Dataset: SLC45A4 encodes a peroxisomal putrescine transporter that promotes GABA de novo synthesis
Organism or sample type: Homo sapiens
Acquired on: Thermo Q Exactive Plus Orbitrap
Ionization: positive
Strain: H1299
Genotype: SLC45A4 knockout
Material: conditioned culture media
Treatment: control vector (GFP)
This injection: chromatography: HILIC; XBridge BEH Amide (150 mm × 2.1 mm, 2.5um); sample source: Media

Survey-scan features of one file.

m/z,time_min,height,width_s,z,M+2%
129.066,6.93,3.1e5,9,-,-
571.933,6.94,9.1e6,10,1,5
554.906,6.94,7.2e6,10,1,4
537.879,6.94,1.8e6,10,1,5
378.249,6.94,1.8e6,128,-,-
569.937,6.94,1.6e6,11,1,-
552.911,6.94,1.3e6,10,1,-
361.222,6.94,1.1e6,128,1,-
578.906,6.94,1.0e6,10,1,5
588.959,6.94,6.2e5,9,1,-
194.118,6.94,4.9e5,84,-,-
200.005,6.94,4.3e5,44,-,-
614.940,6.94,4.3e5,7,1,-
337.105,6.94,4.2e5,37,-,-
535.883,6.94,3.4e5,10,1,-
214.988,6.94,3.2e5,16,-,-
597.914,6.94,2.7e5,10,1,-
573.911,6.94,2.7e5,10,1,14
187.058,6.95,2.6e5,12,-,-
120.066,6.96,1.1e6,21,-,-
384.208,6.96,3.2e5,65,-,-
102.067,6.98,2.7e5,593,-,-
383.204,6.99,1.7e6,72,-,-
162.907,7.17,3.8e5,74,-,-
365.106,7.31,2.8e5,8,1,-
166.054,7.46,3.1e5,17,-,-
131.118,7.48,3.2e5,22,-,-
191.040,7.52,1.1e6,16,1,-
171.077,7.52,8.7e5,13,1,-
148.074,7.52,5.0e5,13,-,-
419.276,7.52,4.6e5,116,-,-
147.077,7.53,6.1e7,13,1,1
130.050,7.53,2.0e7,13,1,1
84.045,7.53,4.0e6,13,1,-
131.053,7.53,1.1e6,13,1,-
101.071,7.53,1.1e6,15,-,-
169.058,7.54,4.4e6,11,-,-
290.966,7.57,3.1e5,17,-,-
170.062,7.57,2.6e5,11,-,-
106.050,7.72,2.6e5,18,-,-
